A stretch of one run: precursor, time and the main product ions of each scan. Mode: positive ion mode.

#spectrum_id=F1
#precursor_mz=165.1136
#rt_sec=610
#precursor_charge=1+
|| ProductMz || Relative (%) ||
|| 83.9299 || 9 ||
|| 100.0243 || 12 ||
|| 123.9547 || 5 ||
|| 124.0868 || 6 ||
|| 142.9669 || 100 ||
|| 165.1135 || 4 ||
$$$$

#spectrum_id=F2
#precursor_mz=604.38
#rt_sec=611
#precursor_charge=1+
|| ProductMz || Relative (%) ||
|| 87.0441 || 41 ||
|| 121.0647 || 11 ||
|| 163.0753 || 10 ||
|| 177.1273 || 100 ||
|| 207.1016 || 60 ||
|| 263.1638 || 50 ||
$$$$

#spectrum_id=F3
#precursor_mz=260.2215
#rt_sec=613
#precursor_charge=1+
|| ProductMz || Relative (%) ||
|| 57.0703 || 3 ||
|| 73.0286 || 11 ||
|| 102.0549 || 20 ||
|| 116.0705 || 65 ||
|| 242.2117 || 4 ||
|| 260.2217 || 100 ||
$$$$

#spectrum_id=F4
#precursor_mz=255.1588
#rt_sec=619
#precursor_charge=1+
|| ProductMz || Relative (%) ||
|| 57.0703 || 11 ||
|| 95.0857 || 5 ||
|| 100.0757 || 7 ||
|| 109.1012 || 17 ||
|| 135.0806 || 4 ||
|| 137.0962 || 6 ||
|| 139.0752 || 12 ||
|| 149.1323 || 12 ||
|| 151.1482 || 13 ||
|| 159.0205 || 4 ||
|| 167.1431 || 8 ||
|| 195.1379 || 100 ||
|| 196.1421 || 5 ||
|| 255.1590 || 8 ||
$$$$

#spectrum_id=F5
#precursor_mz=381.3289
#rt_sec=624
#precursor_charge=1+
|| ProductMz || Relative (%) ||
|| 110.1431 || 3 ||
|| 111.0443 || 2 ||
|| 129.0476 || 23 ||
|| 131.0276 || 3 ||
|| 145.0427 || 21 ||
|| 202.2602 || 2 ||
|| 264.2689 || 3 ||
|| 265.2705 || 4 ||
|| 363.3203 || 4 ||
|| 365.2973 || 3 ||
|| 381.3295 || 100 ||
$$$$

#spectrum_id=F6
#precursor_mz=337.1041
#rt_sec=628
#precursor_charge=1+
|| ProductMz || Relative (%) ||
|| 124.8301 || 2 ||
|| 165.8895 || 2 ||
|| 218.8690 || 3 ||
|| 219.8732 || 2 ||
|| 283.0272 || 2 ||
|| 337.1043 || 100 ||
$$$$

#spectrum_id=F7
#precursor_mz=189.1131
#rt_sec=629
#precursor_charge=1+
|| ProductMz || Relative (%) ||
|| 88.0215 || 3 ||
|| 90.0176 || 3 ||
|| 107.0606 || 11 ||
|| 108.0555 || 4 ||
|| 120.9648 || 3 ||
|| 123.9642 || 29 ||
|| 124.9680 || 4 ||
|| 129.0706 || 3 ||
|| 146.9804 || 5 ||
|| 147.0912 || 3 ||
|| 148.0867 || 43 ||
|| 149.0234 || 55 ||
|| 149.0712 || 4 ||
|| 149.0822 || 4 ||
|| 156.9701 || 10 ||
|| 172.0872 || 26 ||
|| 173.0821 || 10 ||
|| 189.1136 || 100 ||
$$$$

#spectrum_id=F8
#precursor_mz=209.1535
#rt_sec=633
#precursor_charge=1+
|| ProductMz || Relative (%) ||
|| 117.9594 || 100 ||
|| 126.9567 || 6 ||
|| 135.9700 || 22 ||
|| 144.9692 || 5 ||
|| 158.9861 || 19 ||
|| 167.9859 || 9 ||
|| 185.9971 || 9 ||
|| 209.1535 || 85 ||
$$$$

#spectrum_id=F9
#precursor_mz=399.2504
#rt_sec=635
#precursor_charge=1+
|| ProductMz || Relative (%) ||
|| 55.0547 || 30 ||
|| 57.0703 || 78 ||
|| 59.0495 || 7 ||
|| 83.0856 || 35 ||
|| 98.9840 || 17 ||
|| 101.0960 || 52 ||
|| 124.9996 || 6 ||
|| 142.1223 || 7 ||
|| 143.0103 || 19 ||
|| 199.0728 || 100 ||
|| 299.1611 || 33 ||
$$$$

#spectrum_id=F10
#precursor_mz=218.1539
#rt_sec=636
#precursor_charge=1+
|| ProductMz || Relative (%) ||
|| 57.0703 || 4 ||
|| 94.8996 || 5 ||
|| 113.9634 || 6 ||
|| 135.9264 || 53 ||
|| 136.9635 || 4 ||
|| 153.9368 || 76 ||
|| 154.9738 || 6 ||
|| 167.9522 || 4 ||
|| 171.9467 || 7 ||
|| 176.9529 || 37 ||
|| 177.0768 || 4 ||
|| 203.1298 || 4 ||
|| 218.1538 || 100 ||
$$$$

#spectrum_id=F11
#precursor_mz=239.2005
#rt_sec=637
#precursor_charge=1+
|| ProductMz || Relative (%) ||
|| 55.0547 || 7 ||
|| 57.0704 || 11 ||
|| 69.0702 || 24 ||
|| 71.0857 || 6 ||
|| 73.0650 || 8 ||
|| 81.0700 || 7 ||
|| 83.0856 || 11 ||
|| 85.0285 || 21 ||
|| 89.0597 || 14 ||
|| 95.0856 || 8 ||
|| 97.0649 || 10 ||
|| 99.0440 || 100 ||
|| 101.0961 || 18 ||
|| 127.0752 || 21 ||
|| 139.1116 || 20 ||
|| 167.1433 || 9 ||
|| 221.1902 || 12 ||
|| 239.2004 || 59 ||
$$$$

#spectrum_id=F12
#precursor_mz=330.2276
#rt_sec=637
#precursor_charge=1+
|| ProductMz || Relative (%) ||
|| 153.0033 || 23 ||
|| 155.0189 || 18 ||
|| 171.0138 || 100 ||
|| 172.0141 || 4 ||
|| 194.0301 || 12 ||
|| 221.1018 || 8 ||
|| 223.1178 || 9 ||
|| 239.1129 || 30 ||
|| 246.1352 || 5 ||
|| 262.1287 || 6 ||
|| 307.2116 || 14 ||
$$$$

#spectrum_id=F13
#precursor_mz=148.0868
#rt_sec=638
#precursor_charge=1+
|| ProductMz || Relative (%) ||
|| 64.9276 || 33 ||
|| 105.9537 || 12 ||
|| 123.9643 || 100 ||
|| 124.9680 || 14 ||
|| 148.0868 || 40 ||
$$$$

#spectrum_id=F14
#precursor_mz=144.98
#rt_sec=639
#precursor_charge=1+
|| ProductMz || Relative (%) ||
|| 62.9294 || 21 ||
|| 103.9555 || 19 ||
|| 121.9661 || 100 ||
|| 144.9821 || 16 ||
$$$$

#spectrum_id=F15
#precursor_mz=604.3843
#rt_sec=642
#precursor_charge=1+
|| ProductMz || Relative (%) ||
|| 87.0441 || 40 ||
|| 121.0647 || 16 ||
|| 163.0753 || 13 ||
|| 177.1273 || 100 ||
|| 178.1308 || 5 ||
|| 207.1015 || 53 ||
|| 219.1378 || 8 ||
|| 263.1639 || 53 ||
$$$$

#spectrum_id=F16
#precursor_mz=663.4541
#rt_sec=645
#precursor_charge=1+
|| ProductMz || Relative (%) ||
|| 57.0704 || 27 ||
|| 59.0496 || 41 ||
|| 73.0289 || 14 ||
|| 87.0441 || 13 ||
|| 89.0598 || 26 ||
|| 131.0695 || 6 ||
|| 148.1733 || 7 ||
|| 152.8703 || 7 ||
|| 167.0932 || 7 ||
|| 248.8306 || 6 ||
|| 327.0775 || 11 ||
|| 383.1409 || 35 ||
|| 439.2035 || 49 ||
|| 495.2661 || 100 ||
|| 496.2720 || 8 ||
|| 541.4488 || 8 ||
|| 551.3253 || 47 ||
|| 607.3912 || 14 ||
$$$$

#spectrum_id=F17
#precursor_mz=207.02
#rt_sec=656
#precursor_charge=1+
|| ProductMz || Relative (%) ||
|| 84.9598 || 6 ||
|| 115.9640 || 100 ||
|| 116.9724 || 4 ||
|| 133.9745 || 22 ||
|| 156.9906 || 22 ||
|| 165.1135 || 9 ||
|| 165.9907 || 7 ||
|| 184.0013 || 8 ||
|| 207.0175 || 5 ||
$$$$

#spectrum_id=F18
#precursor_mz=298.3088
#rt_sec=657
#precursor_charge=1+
|| ProductMz || Relative (%) ||
|| 87.0437 || 6 ||
|| 119.9572 || 13 ||
|| 201.8620 || 6 ||
|| 233.9000 || 8 ||
|| 298.3103 || 100 ||
$$$$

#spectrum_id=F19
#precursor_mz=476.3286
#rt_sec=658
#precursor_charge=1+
|| ProductMz || Relative (%) ||
|| 57.0704 || 14 ||
|| 235.0516 || 39 ||
|| 291.1139 || 62 ||
|| 347.1768 || 100 ||
|| 348.1814 || 9 ||
|| 403.2397 || 38 ||
|| 459.2986 || 12 ||
$$$$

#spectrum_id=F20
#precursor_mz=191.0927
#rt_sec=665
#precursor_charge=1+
|| ProductMz || Relative (%) ||
|| 107.0604 || 4 ||
|| 108.0556 || 6 ||
|| 109.0397 || 3 ||
|| 120.9489 || 2 ||
|| 121.9571 || 3 ||
|| 122.9644 || 3 ||
|| 145.9817 || 2 ||
|| 148.0867 || 7 ||
|| 149.0710 || 6 ||
|| 149.0824 || 15 ||
|| 149.1071 || 3 ||
|| 150.0662 || 21 ||
|| 150.0769 || 3 ||
|| 150.1030 || 6 ||
|| 163.0990 || 3 ||
|| 173.0822 || 3 ||
|| 174.0667 || 6 ||
|| 191.0930 || 100 ||
$$$$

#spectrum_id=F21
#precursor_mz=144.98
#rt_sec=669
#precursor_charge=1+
|| ProductMz || Relative (%) ||
|| 62.9294 || 24 ||
|| 103.9555 || 19 ||
|| 121.9660 || 100 ||
|| 144.9820 || 18 ||
$$$$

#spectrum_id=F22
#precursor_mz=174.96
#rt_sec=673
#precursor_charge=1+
|| ProductMz || Relative (%) ||
|| 88.0214 || 4 ||
|| 92.9042 || 27 ||
|| 110.0125 || 4 ||
|| 116.9718 || 12 ||
|| 118.0648 || 10 ||
|| 132.0806 || 37 ||
|| 133.9300 || 74 ||
|| 134.0713 || 9 ||
|| 139.9877 || 8 ||
|| 151.9405 || 100 ||
|| 159.1045 || 8 ||
|| 169.9510 || 8 ||
|| 174.9564 || 57 ||
$$$$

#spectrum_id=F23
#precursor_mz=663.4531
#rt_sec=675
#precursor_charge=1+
|| ProductMz || Relative (%) ||
|| 57.0703 || 12 ||
|| 59.0496 || 24 ||
|| 82.9053 || 5 ||
|| 91.0477 || 6 ||
|| 281.7976 || 5 ||
|| 327.0782 || 24 ||
|| 383.1415 || 28 ||
|| 398.7173 || 7 ||
|| 439.2037 || 58 ||
|| 450.1880 || 6 ||
|| 495.2653 || 100 ||
|| 496.2692 || 6 ||
|| 536.9930 || 6 ||
|| 551.3294 || 37 ||
|| 607.3891 || 29 ||
$$$$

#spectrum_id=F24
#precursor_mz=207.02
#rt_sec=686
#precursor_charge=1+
|| ProductMz || Relative (%) ||
|| 115.9640 || 100 ||
|| 116.9723 || 4 ||
|| 133.9745 || 21 ||
|| 156.9906 || 21 ||
|| 165.9908 || 6 ||
|| 184.0014 || 9 ||
|| 207.0173 || 5 ||
$$$$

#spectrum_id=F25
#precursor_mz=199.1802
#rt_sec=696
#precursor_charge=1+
|| ProductMz || Relative (%) ||
|| 74.0967 || 100 ||
|| 100.0756 || 32 ||
|| 115.9640 || 83 ||
|| 117.9594 || 43 ||
|| 133.9747 || 22 ||
|| 135.9697 || 11 ||
|| 156.9906 || 19 ||
|| 158.1538 || 30 ||
|| 158.9861 || 13 ||
|| 199.1799 || 30 ||
$$$$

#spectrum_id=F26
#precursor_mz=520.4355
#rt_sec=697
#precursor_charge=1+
|| ProductMz || Relative (%) ||
|| 57.0703 || 17 ||
|| 85.1011 || 4 ||
|| 117.9592 || 4 ||
|| 135.0443 || 4 ||
|| 149.0600 || 13 ||
|| 177.0545 || 100 ||
|| 195.0649 || 5 ||
|| 233.1174 || 5 ||
$$$$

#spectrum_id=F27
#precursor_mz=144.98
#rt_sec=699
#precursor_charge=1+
|| ProductMz || Relative (%) ||
|| 62.9294 || 23 ||
|| 103.9555 || 20 ||
|| 121.9660 || 100 ||
|| 144.9820 || 18 ||
$$$$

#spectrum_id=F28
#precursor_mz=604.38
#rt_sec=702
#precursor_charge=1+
|| ProductMz || Relative (%) ||
|| 87.0442 || 38 ||
|| 115.9640 || 24 ||
|| 121.0648 || 10 ||
|| 126.0117 || 4 ||
|| 156.9906 || 6 ||
|| 163.0752 || 10 ||
|| 177.1272 || 100 ||
|| 207.1015 || 51 ||
|| 219.1374 || 7 ||
|| 263.1648 || 49 ||
|| 264.1694 || 5 ||
|| 290.8530 || 4 ||
|| 354.0603 || 5 ||
$$$$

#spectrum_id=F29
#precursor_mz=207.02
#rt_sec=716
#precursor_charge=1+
|| ProductMz || Relative (%) ||
|| 115.9640 || 100 ||
|| 116.9723 || 4 ||
|| 133.9745 || 22 ||
|| 156.9906 || 21 ||
|| 165.9908 || 6 ||
|| 184.0013 || 9 ||
|| 207.0174 || 5 ||
$$$$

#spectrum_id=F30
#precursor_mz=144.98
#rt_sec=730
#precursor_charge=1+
|| ProductMz || Relative (%) ||
|| 62.9294 || 24 ||
|| 103.9555 || 21 ||
|| 121.9661 || 100 ||
|| 144.9821 || 17 ||
$$$$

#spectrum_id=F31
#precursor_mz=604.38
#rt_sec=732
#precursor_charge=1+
|| ProductMz || Relative (%) ||
|| 87.0441 || 35 ||
|| 115.9638 || 16 ||
|| 121.0649 || 19 ||
|| 163.0752 || 14 ||
|| 177.1273 || 100 ||
|| 207.1017 || 46 ||
|| 219.1371 || 4 ||
|| 257.9402 || 4 ||
|| 263.1630 || 54 ||
$$$$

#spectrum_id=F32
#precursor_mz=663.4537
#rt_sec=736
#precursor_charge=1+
|| ProductMz || Relative (%) ||
|| 57.0703 || 29 ||
|| 59.0496 || 14 ||
|| 327.0775 || 29 ||
|| 383.1387 || 51 ||
|| 439.2026 || 63 ||
|| 440.2090 || 6 ||
|| 495.2652 || 100 ||
|| 496.2663 || 10 ||
|| 551.3290 || 59 ||
|| 552.3269 || 5 ||
|| 607.3941 || 25 ||
$$$$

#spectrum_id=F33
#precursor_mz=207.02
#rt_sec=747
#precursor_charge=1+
|| ProductMz || Relative (%) ||
|| 115.9641 || 100 ||
|| 116.9724 || 4 ||
|| 133.9746 || 21 ||
|| 156.9907 || 22 ||
|| 165.9909 || 7 ||
|| 184.0014 || 9 ||
|| 207.0175 || 6 ||
$$$$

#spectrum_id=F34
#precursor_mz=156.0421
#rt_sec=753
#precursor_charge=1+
|| ProductMz || Relative (%) ||
|| 73.9538 || 9 ||
|| 74.0967 || 16 ||
|| 74.9377 || 33 ||
|| 91.0006 || 8 ||
|| 92.9481 || 7 ||
|| 113.9637 || 8 ||
|| 114.0166 || 7 ||
|| 114.0914 || 7 ||
|| 115.9640 || 83 ||
|| 130.0630 || 8 ||
|| 132.9908 || 7 ||
|| 133.9750 || 21 ||
|| 156.0421 || 100 ||
$$$$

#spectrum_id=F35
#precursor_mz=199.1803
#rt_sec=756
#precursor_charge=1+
|| ProductMz || Relative (%) ||
|| 74.0966 || 79 ||
|| 100.0756 || 25 ||
|| 115.9640 || 100 ||
|| 117.9594 || 39 ||
|| 133.9745 || 19 ||
|| 135.9703 || 11 ||
|| 156.9906 || 23 ||
|| 158.1538 || 20 ||
|| 158.9861 || 15 ||
|| 199.1802 || 29 ||
$$$$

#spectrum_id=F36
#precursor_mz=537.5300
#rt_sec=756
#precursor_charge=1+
|| ProductMz || Relative (%) ||
|| 281.2946 || 29 ||
|| 282.2782 || 100 ||
|| 283.2841 || 6 ||
|| 299.3049 || 21 ||
|| 467.8374 || 4 ||
$$$$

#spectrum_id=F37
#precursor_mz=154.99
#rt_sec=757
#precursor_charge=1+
|| ProductMz || Relative (%) ||
|| 72.9374 || 21 ||
|| 83.0479 || 20 ||
|| 90.0006 || 83 ||
|| 90.9477 || 11 ||
|| 91.0004 || 44 ||
|| 99.0060 || 35 ||
|| 100.0058 || 22 ||
|| 102.0105 || 12 ||
|| 111.0113 || 21 ||
|| 113.0166 || 100 ||
|| 113.9637 || 43 ||
|| 114.0165 || 35 ||
|| 114.0912 || 16 ||
|| 119.9569 || 18 ||
|| 120.9648 || 11 ||
|| 126.0660 || 6 ||
|| 131.9742 || 15 ||
|| 154.9902 || 12 ||
$$$$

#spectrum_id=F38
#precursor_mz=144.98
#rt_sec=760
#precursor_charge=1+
|| ProductMz || Relative (%) ||
|| 62.9294 || 22 ||
|| 103.9555 || 23 ||
|| 121.9660 || 100 ||
|| 144.9820 || 16 ||
$$$$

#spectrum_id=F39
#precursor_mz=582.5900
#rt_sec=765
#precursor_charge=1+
|| ProductMz || Relative (%) ||
|| 115.9642 || 10 ||
|| 175.1973 || 4 ||
|| 175.2145 || 4 ||
|| 258.8219 || 5 ||
|| 281.2939 || 38 ||
|| 282.2780 || 100 ||
|| 299.3050 || 25 ||
|| 384.8014 || 4 ||
|| 435.1438 || 5 ||
|| 531.1028 || 4 ||
|| 537.5355 || 9 ||
$$$$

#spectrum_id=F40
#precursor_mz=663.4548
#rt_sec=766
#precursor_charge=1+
|| ProductMz || Relative (%) ||
|| 57.0704 || 33 ||
|| 59.0496 || 11 ||
|| 76.0436 || 7 ||
|| 88.1216 || 7 ||
|| 115.9636 || 9 ||
|| 224.8585 || 7 ||
|| 289.8119 || 7 ||
|| 327.0771 || 36 ||
|| 383.1425 || 52 ||
|| 439.2031 || 74 ||
|| 495.2655 || 100 ||
|| 496.2669 || 11 ||
|| 551.3274 || 56 ||
|| 607.3915 || 30 ||
|| 657.2040 || 8 ||
$$$$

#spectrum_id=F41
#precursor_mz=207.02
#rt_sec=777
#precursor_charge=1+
|| ProductMz || Relative (%) ||
|| 115.9640 || 100 ||
|| 116.9723 || 4 ||
|| 133.9745 || 21 ||
|| 156.9906 || 22 ||
|| 165.9908 || 7 ||
|| 184.0014 || 10 ||
|| 207.0173 || 6 ||
$$$$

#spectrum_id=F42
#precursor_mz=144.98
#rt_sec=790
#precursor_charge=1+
|| ProductMz || Relative (%) ||
|| 62.9294 || 24 ||
|| 103.9555 || 21 ||
|| 121.9660 || 100 ||
|| 144.9820 || 17 ||
$$$$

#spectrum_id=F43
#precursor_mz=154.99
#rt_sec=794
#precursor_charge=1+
|| ProductMz || Relative (%) ||
|| 72.9374 || 31 ||
|| 74.0967 || 16 ||
|| 83.0480 || 20 ||
|| 90.0008 || 100 ||
|| 91.0005 || 58 ||
|| 99.0059 || 33 ||
|| 100.0060 || 19 ||
|| 111.0118 || 13 ||
|| 113.0167 || 98 ||
|| 113.9638 || 52 ||
|| 114.0163 || 35 ||
|| 114.0912 || 16 ||
|| 116.9717 || 16 ||
|| 119.9573 || 28 ||
|| 131.9744 || 14 ||
|| 137.9674 || 15 ||
|| 142.9731 || 14 ||
|| 154.9901 || 19 ||
$$$$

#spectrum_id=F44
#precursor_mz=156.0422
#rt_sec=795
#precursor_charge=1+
|| ProductMz || Relative (%) ||
|| 73.9538 || 4 ||
|| 74.0968 || 16 ||
|| 74.9377 || 26 ||
|| 91.0002 || 8 ||
|| 92.9481 || 4 ||
|| 113.9637 || 4 ||
|| 114.0165 || 9 ||
|| 114.0912 || 9 ||
|| 115.9640 || 94 ||
|| 130.0627 || 13 ||
|| 132.9906 || 4 ||
|| 133.9748 || 17 ||
|| 156.0421 || 100 ||
$$$$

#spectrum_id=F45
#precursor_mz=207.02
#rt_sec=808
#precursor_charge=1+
|| ProductMz || Relative (%) ||
|| 115.9640 || 100 ||
|| 116.9724 || 5 ||
|| 133.9746 || 20 ||
|| 156.9907 || 21 ||
|| 165.9910 || 7 ||
|| 184.0015 || 9 ||
|| 207.0175 || 6 ||
$$$$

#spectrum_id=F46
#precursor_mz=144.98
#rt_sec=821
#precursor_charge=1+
|| ProductMz || Relative (%) ||
|| 62.9294 || 22 ||
|| 103.9555 || 22 ||
|| 121.9660 || 100 ||
|| 144.9820 || 16 ||
$$$$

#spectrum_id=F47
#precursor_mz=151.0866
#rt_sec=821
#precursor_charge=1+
|| ProductMz || Relative (%) ||
|| 78.9989 || 5 ||
|| 88.0042 || 72 ||
|| 95.0120 || 5 ||
|| 97.0095 || 24 ||
|| 111.0201 || 100 ||
|| 115.9640 || 14 ||
|| 133.9745 || 8 ||
|| 138.9800 || 8 ||
|| 151.0866 || 19 ||
$$$$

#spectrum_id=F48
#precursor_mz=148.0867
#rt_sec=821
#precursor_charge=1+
|| ProductMz || Relative (%) ||
|| 64.9276 || 32 ||
|| 105.9537 || 11 ||
|| 107.0603 || 5 ||
|| 108.0557 || 9 ||
|| 123.9644 || 100 ||
|| 124.9681 || 13 ||
|| 148.0868 || 80 ||
$$$$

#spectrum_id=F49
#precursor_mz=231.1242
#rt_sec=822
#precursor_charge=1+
|| ProductMz || Relative (%) ||
|| 82.0653 || 5 ||
|| 107.0603 || 12 ||
|| 125.0709 || 4 ||
|| 148.0868 || 29 ||
|| 149.0714 || 13 ||
|| 149.0824 || 3 ||
|| 150.0662 || 4 ||
|| 150.0777 || 6 ||
|| 172.0872 || 7 ||
|| 173.0706 || 4 ||
|| 188.0930 || 6 ||
|| 189.0773 || 5 ||
|| 189.1141 || 18 ||
|| 190.0971 || 10 ||
|| 190.1116 || 11 ||
|| 191.0928 || 4 ||
|| 214.0967 || 4 ||
|| 231.1237 || 100 ||
$$$$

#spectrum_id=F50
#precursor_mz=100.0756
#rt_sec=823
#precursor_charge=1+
|| ProductMz || Relative (%) ||
|| 56.0500 || 4 ||
|| 57.0452 || 6 ||
|| 58.0656 || 67 ||
|| 59.0608 || 27 ||
|| 60.0448 || 100 ||
|| 72.0446 || 5 ||
|| 72.0810 || 6 ||
|| 82.0652 || 27 ||
|| 83.0241 || 7 ||
|| 100.0756 || 100 ||
$$$$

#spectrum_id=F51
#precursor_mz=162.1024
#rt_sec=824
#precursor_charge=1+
|| ProductMz || Relative (%) ||
|| 119.0603 || 3 ||
|| 120.0556 || 1 ||
|| 121.0759 || 5 ||
|| 122.0711 || 34 ||
|| 122.0836 || 24 ||
|| 134.0709 || 1 ||
|| 135.0915 || 5 ||
|| 162.1024 || 100 ||
$$$$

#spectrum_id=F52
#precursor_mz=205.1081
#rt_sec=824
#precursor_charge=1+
|| ProductMz || Relative (%) ||
|| 72.9373 || 8 ||
|| 113.9636 || 100 ||
|| 123.0552 || 4 ||
|| 131.9742 || 28 ||
|| 154.9901 || 31 ||
|| 163.0977 || 21 ||
|| 164.0810 || 7 ||
|| 205.1069 || 17 ||
$$$$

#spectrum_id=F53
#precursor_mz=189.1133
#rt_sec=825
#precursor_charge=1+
|| ProductMz || Relative (%) ||
|| 83.0605 || 4 ||
|| 107.0603 || 67 ||
|| 108.0557 || 4 ||
|| 123.9643 || 3 ||
|| 147.0915 || 6 ||
|| 148.0867 || 43 ||
|| 149.0708 || 6 ||
|| 149.0822 || 28 ||
|| 162.1020 || 3 ||
|| 172.0869 || 6 ||
|| 173.0829 || 4 ||
|| 189.1142 || 100 ||
$$$$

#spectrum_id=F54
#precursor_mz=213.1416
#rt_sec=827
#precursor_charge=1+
|| ProductMz || Relative (%) ||
|| 90.9031 || 14 ||
|| 129.0477 || 24 ||
|| 130.9326 || 4 ||
|| 131.0270 || 7 ||
|| 131.9297 || 68 ||
|| 145.0427 || 35 ||
|| 148.9435 || 5 ||
|| 149.9404 || 82 ||
|| 163.9561 || 4 ||
|| 167.9509 || 3 ||
|| 172.0865 || 4 ||
|| 172.9563 || 39 ||
|| 173.0821 || 4 ||
|| 179.0997 || 7 ||
|| 195.1311 || 21 ||
|| 197.1101 || 10 ||
|| 213.1418 || 100 ||
$$$$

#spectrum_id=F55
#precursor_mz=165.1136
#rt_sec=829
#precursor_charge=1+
|| ProductMz || Relative (%) ||
|| 59.0608 || 8 ||
|| 66.0341 || 5 ||
|| 83.0604 || 85 ||
|| 107.0603 || 5 ||
|| 123.0916 || 9 ||
|| 123.9643 || 4 ||
|| 124.0868 || 42 ||
|| 125.0709 || 5 ||
|| 125.0819 || 21 ||
|| 141.9749 || 10 ||
|| 142.9668 || 8 ||
|| 147.0915 || 11 ||
|| 148.0866 || 67 ||
|| 149.0820 || 4 ||
|| 165.1135 || 100 ||
$$$$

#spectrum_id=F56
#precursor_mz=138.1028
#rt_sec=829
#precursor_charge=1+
|| ProductMz || Relative (%) ||
|| 56.0499 || 3 ||
|| 57.0452 || 2 ||
|| 70.0653 || 1 ||
|| 72.9373 || 2 ||
|| 80.0496 || 2 ||
|| 83.0604 || 1 ||
|| 94.0650 || 1 ||
|| 95.0602 || 1 ||
|| 96.0806 || 3 ||
|| 97.0760 || 10 ||
|| 98.0599 || 1 ||
|| 98.0710 || 1 ||
|| 98.0963 || 1 ||
|| 109.0761 || 1 ||
|| 110.0712 || 1 ||
|| 113.9635 || 1 ||
|| 121.0759 || 5 ||
|| 138.1023 || 100 ||
$$$$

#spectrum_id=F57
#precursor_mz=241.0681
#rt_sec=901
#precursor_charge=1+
|| ProductMz || Relative (%) ||
|| 84.9596 || 8 ||
|| 95.0546 || 4 ||
|| 159.0655 || 34 ||
|| 181.0472 || 100 ||
|| 241.0683 || 89 ||
$$$$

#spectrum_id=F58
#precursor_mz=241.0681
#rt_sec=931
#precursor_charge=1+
|| ProductMz || Relative (%) ||
|| 84.9597 || 11 ||
|| 159.0650 || 27 ||
|| 160.0677 || 6 ||
|| 181.0471 || 100 ||
|| 241.0677 || 66 ||
$$$$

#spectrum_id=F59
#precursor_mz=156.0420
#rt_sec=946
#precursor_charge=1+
|| ProductMz || Relative (%) ||
|| 56.9652 || 8 ||
|| 72.9373 || 75 ||
|| 73.9378 || 8 ||
|| 74.9379 || 5 ||
|| 90.9476 || 23 ||
|| 113.9636 || 100 ||
|| 114.9652 || 15 ||
|| 115.9639 || 19 ||
|| 131.9742 || 31 ||
|| 132.9764 || 6 ||
|| 133.9744 || 4 ||
|| 156.0421 || 4 ||
$$$$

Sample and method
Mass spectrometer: Q Exactive
Run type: blank
Method: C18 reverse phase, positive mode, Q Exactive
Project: ONR Primary - plasma
Repository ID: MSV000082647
